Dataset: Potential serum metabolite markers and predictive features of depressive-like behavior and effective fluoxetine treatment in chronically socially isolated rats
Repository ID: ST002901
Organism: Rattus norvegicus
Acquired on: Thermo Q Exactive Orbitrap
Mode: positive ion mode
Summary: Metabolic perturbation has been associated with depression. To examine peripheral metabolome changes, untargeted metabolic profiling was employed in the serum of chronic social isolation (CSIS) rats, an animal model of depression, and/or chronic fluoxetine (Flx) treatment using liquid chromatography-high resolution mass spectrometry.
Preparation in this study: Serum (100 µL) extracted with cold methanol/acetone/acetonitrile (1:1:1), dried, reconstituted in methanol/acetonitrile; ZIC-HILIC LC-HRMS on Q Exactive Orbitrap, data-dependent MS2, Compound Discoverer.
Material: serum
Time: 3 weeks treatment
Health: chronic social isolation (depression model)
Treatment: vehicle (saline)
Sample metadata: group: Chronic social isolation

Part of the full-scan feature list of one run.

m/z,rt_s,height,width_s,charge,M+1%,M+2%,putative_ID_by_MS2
83.060,14,3.9e7,18,1,6,-,
83.060,21,5.8e7,18,-,-,-,
81.045,46,5.7e6,34,-,-,-,C4H5N2+
104.107,46,2.0e6,14,1,5,-,
235.089,56,4.1e7,17,-,-,-,C12H15N2OS+
369.350,56,2.5e7,10,1,30,-,C27H45+
429.371,56,2.2e7,10,1,33,5,C29H49O2+
338.340,56,1.1e7,20,-,-,-,C22H44NO+
226.179,56,1.1e7,17,-,-,-,C13H24NO2+
228.195,56,1.1e7,13,1,13,-,
303.231,56,7.0e6,13,-,-,-,
438.377,56,4.0e6,17,-,-,-,
118.065,56,3.4e6,13,-,-,-,
301.215,56,3.3e6,10,-,-,-,
367.335,56,3.2e6,10,-,-,-,
119.085,56,2.8e6,10,-,-,-,
445.366,56,2.2e6,10,1,31,-,
447.382,56,1.9e6,10,1,32,-,C29H51O3+
83.060,59,1.1e8,34,1,5,-,
526.430,59,2.3e6,17,-,-,-,
512.414,59,2.2e6,20,-,-,-,
181.079,59,1.6e6,10,-,-,-,
195.122,62,6.3e6,17,-,-,-,
73.065,62,5.5e6,13,-,-,-,
251.084,62,3.3e6,10,-,-,-,C12H15N2O2S+
300.201,62,1.7e6,13,-,-,-,
179.117,62,1.7e6,10,-,-,-,C10H15N2O+
114.091,62,1.7e6,17,-,-,-,
83.060,66,7.7e7,14,1,7,-,
100.075,66,4.2e6,24,-,-,-,
210.148,66,2.1e6,14,-,-,-,C12H20NO2+
254.093,69,4.5e7,14,1,14,31,
240.078,69,4.0e7,14,1,13,31,C12H15ClNO2+
223.051,69,1.3e7,14,-,-,-,
205.041,69,1.3e7,14,-,-,-,C12H10ClO+
152.107,69,7.6e6,14,-,-,-,C9H14NO+
177.046,69,6.4e6,14,-,-,-,C11H10Cl+
225.048,69,4.2e6,14,-,-,-,
179.043,69,2.0e6,17,1,11,-,
142.077,69,1.7e6,17,-,-,-,
183.101,76,2.0e6,11,-,-,-,C10H15O3+
202.086,80,3.0e6,14,-,-,-,
146.060,80,2.6e6,14,-,-,-,
240.078,83,1.5e8,10,1,13,32,C12H15ClNO2+
223.051,83,1.4e7,14,1,11,30,
205.041,83,6.3e6,14,1,8,30,C12H10ClO+
177.046,83,5.1e6,14,1,11,32,
254.057,83,4.4e6,21,-,-,-,
210.112,83,1.9e6,14,-,-,-,C11H16NO3+
163.030,83,1.9e6,14,-,-,-,
142.077,83,1.8e6,14,-,-,-,
179.025,83,1.7e6,14,1,11,28,
195.122,87,3.9e6,13,1,7,-,
239.148,90,2.6e6,13,-,-,-,
144.982,90,1.8e6,17,1,4,45,
123.055,93,7.3e7,10,1,7,-,Nicotinamide; C6H6N2O [M+H]+
118.065,93,1.1e7,13,-,-,-,
81.045,93,5.0e6,23,-,-,-,C4H5N2+
249.068,93,4.4e6,10,-,-,-,C12H13N2O2S+
162.055,93,4.1e6,13,-,-,-,C9H8NO2+
281.058,93,2.8e6,13,-,-,-,
101.079,93,2.4e6,13,-,-,-,
124.039,93,2.3e6,13,-,-,-,
344.227,93,1.7e6,13,-,-,-,
251.084,96,2.9e6,10,-,-,-,C12H15N2O2S+
146.060,96,2.9e6,10,1,9,-,
206.138,96,2.5e6,10,-,-,-,C9H20NO4+
111.055,96,2.0e6,13,-,-,-,C5H7N2O+
83.060,103,7.1e7,13,-,-,-,
386.135,106,2.6e7,10,1,19,30,
220.117,106,8.8e6,10,-,-,-,pantothenic acid; C9H17NO5 [M+H]+
81.045,106,5.8e6,10,-,-,-,
153.065,109,4.2e7,13,1,8,-,C7H9N2O2+
177.065,109,2.1e7,13,1,8,104,
166.041,109,2.1e7,13,-,-,-,C9H9ClN+
154.049,109,8.3e6,13,1,6,-,C7H8NO3+
83.060,116,8.5e7,20,1,5,-,
475.334,116,2.6e6,13,1,25,-,
226.089,116,2.3e6,16,-,-,-,
224.093,116,1.8e6,32,-,-,-,
100.075,119,2.8e6,26,-,-,-,
83.060,122,9.2e7,16,1,4,-,
649.474,122,2.2e7,13,1,45,9,
185.128,122,3.6e6,13,-,-,-,C9H17N2O2+
224.083,129,6.1e8,26,1,13,32,C12H15ClNO+
207.057,129,1.6e8,26,1,13,32,C12H12ClO+
166.041,129,6.4e7,22,1,10,32,C9H9ClN+
125.015,129,6.2e7,26,1,0,31,C7H6Cl+
179.062,129,4.2e7,16,1,11,31,C11H12Cl+
206.073,129,8.5e6,26,1,14,26,
163.030,129,5.0e6,26,1,10,29,C10H8Cl+
126.018,129,4.9e6,26,1,3,27,
189.046,129,4.6e6,26,1,14,34,C12H10Cl+
165.010,129,4.1e6,26,1,9,30,
165.046,129,2.4e6,26,-,-,-,
151.061,129,1.9e6,16,1,19,-,
128.062,129,1.8e6,22,1,11,-,
151.030,129,1.7e6,26,1,16,29,C9H8Cl+
254.093,132,1.5e7,23,1,14,30,C13H17ClNO2+
225.081,132,2.2e6,29,-,-,-,
81.045,135,6.4e6,36,1,5,-,
95.060,135,2.7e6,128,-,-,-,C5H7N2+
83.060,138,9.0e7,20,1,5,-,
100.075,138,2.5e6,16,-,-,-,
267.116,148,6.3e6,17,1,13,4,
81.045,152,5.3e6,17,-,-,-,C4H5N2+
251.121,158,5.2e6,17,1,14,4,C13H19N2OS+
150.058,162,8.8e6,13,1,6,4,
86.060,162,3.9e6,13,1,4,-,
402.130,165,1.5e7,17,1,20,31,
649.475,165,7.5e6,13,1,45,10,
400.115,168,4.4e6,13,1,20,27,
170.081,168,1.8e6,13,-,-,-,C8H12NO3+
184.060,175,3.2e6,13,1,10,-,
217.118,175,1.7e6,13,-,-,-,C9H17N2O4+
84.064,178,3.8e6,46,-,-,-,
162.055,178,1.9e6,13,-,-,-,
83.060,182,8.1e7,29,1,4,-,
162.058,182,4.0e7,16,1,6,4,C6H12NO2S+
166.041,182,3.0e7,13,1,10,-,
166.065,182,9.8e6,13,-,-,-,
317.061,182,5.2e6,13,-,-,-,
81.045,182,4.7e6,26,-,-,-,C4H5N2+
326.377,185,2.4e6,13,-,-,-,C22H48N [M]+
238.099,188,1.1e9,19,1,14,32,Ketamine; C13H16ClNO [M+H]+
220.088,188,1.6e7,19,1,13,29,C13H15ClN+
207.057,191,4.2e7,19,1,12,29,C12H12ClO+
125.015,191,4.0e7,19,1,8,31,C7H6Cl+
179.062,191,1.8e7,19,1,11,32,C11H12Cl+
168.038,191,1.2e7,19,1,8,-,
238.111,191,7.9e6,19,1,11,86,
238.109,191,6.8e6,19,1,12,100,
239.097,191,5.3e6,23,-,-,-,
332.330,191,3.3e6,13,-,-,-,C23H42N [M]+
163.030,191,3.2e6,23,1,14,30,C10H8Cl+
152.026,191,3.2e6,19,1,9,25,
189.046,191,2.5e6,19,1,12,34,C12H10Cl+
251.121,191,2.2e6,10,-,-,-,C13H19N2OS+
165.010,191,2.1e6,23,1,10,35,
241.093,191,2.0e6,19,-,-,-,
128.062,191,1.6e6,19,1,12,-,
304.299,195,7.6e6,13,-,-,-,C21H38N [M]+
267.115,198,3.1e6,10,1,14,-,
83.060,201,7.8e7,16,-,-,-,
240.078,204,1.8e7,10,1,13,32,
298.346,207,5.2e6,13,1,19,-,C20H44N+
121.072,211,1.4e7,13,-,-,-,C2H9N4O2+
62.043,211,8.2e6,13,-,-,-,
62.037,211,5.4e6,13,-,-,-,
61.041,211,3.3e6,19,1,7,-,
100.075,211,2.8e6,16,1,6,23,
61.042,211,2.3e6,13,1,11,-,
61.040,214,5.8e8,9,1,0,-,
102.066,214,1.0e8,13,1,3,-,
81.045,214,3.9e6,23,-,-,-,
151.030,214,1.7e6,10,-,-,-,C9H8Cl+
128.062,214,1.6e6,10,-,-,-,
284.330,214,1.6e6,13,1,23,-,C19H42N+
224.083,217,4.8e8,10,1,13,32,C12H15ClNO+
207.057,217,1.3e8,10,1,13,32,C12H12ClO+
125.015,217,5.4e7,10,-,-,-,C7H6Cl+
166.041,217,5.3e7,13,1,9,31,C9H9ClN+
179.062,217,3.2e7,10,1,12,31,C11H12Cl+
127.012,217,1.6e7,10,1,7,-,
206.073,217,6.9e6,10,1,14,31,
163.030,217,4.2e6,10,1,9,29,
189.046,217,4.0e6,10,1,13,27,C12H10Cl+
165.010,217,3.5e6,10,1,9,28,
84.064,217,2.4e6,19,-,-,-,
165.046,217,2.2e6,10,-,-,-,
225.081,217,2.0e6,10,-,-,-,
286.310,220,5.7e7,16,1,19,-,
242.283,220,2.1e6,13,1,15,-,
258.279,227,4.9e8,13,1,17,1,
515.550,227,4.0e7,10,1,33,-,
256.299,227,5.3e6,13,1,17,48,C17H38N+
95.060,227,2.4e6,42,-,-,-,
487.518,230,1.1e7,10,-,-,-,
478.381,230,1.1e7,13,1,30,-,
230.247,233,3.7e8,13,1,15,1,
228.268,233,3.0e7,13,1,15,-,C15H34N+
450.350,233,1.7e7,10,1,25,-,
221.122,233,9.6e6,16,-,-,-,
222.109,233,8.5e6,16,-,-,-,
221.119,233,6.1e6,20,-,-,-,
221.096,233,3.9e6,13,-,-,-,
254.093,233,3.7e6,13,-,-,-,C13H17ClNO2+
221.128,233,2.1e6,13,-,-,-,
477.189,233,2.1e6,13,1,30,39,
221.110,237,1.6e9,16,1,12,5,Xylazine; C12H16N2S [M+H]+
83.060,237,8.5e7,36,1,4,-,
504.208,237,1.1e7,13,-,-,-,
164.052,237,2.2e6,13,-,-,-,C9H10NS+
200.237,240,2.8e7,10,1,14,-,C13H30N+
133.060,240,2.1e6,13,-,-,-,
130.159,240,1.9e6,13,-,-,-,
83.060,243,8.5e7,16,1,4,-,
238.099,246,1.1e9,13,1,14,32,Ketamine; C13H16ClNO [M+H]+
207.057,246,4.1e7,13,1,11,30,C12H12ClO+
125.015,246,3.9e7,13,-,-,-,C7H6Cl+
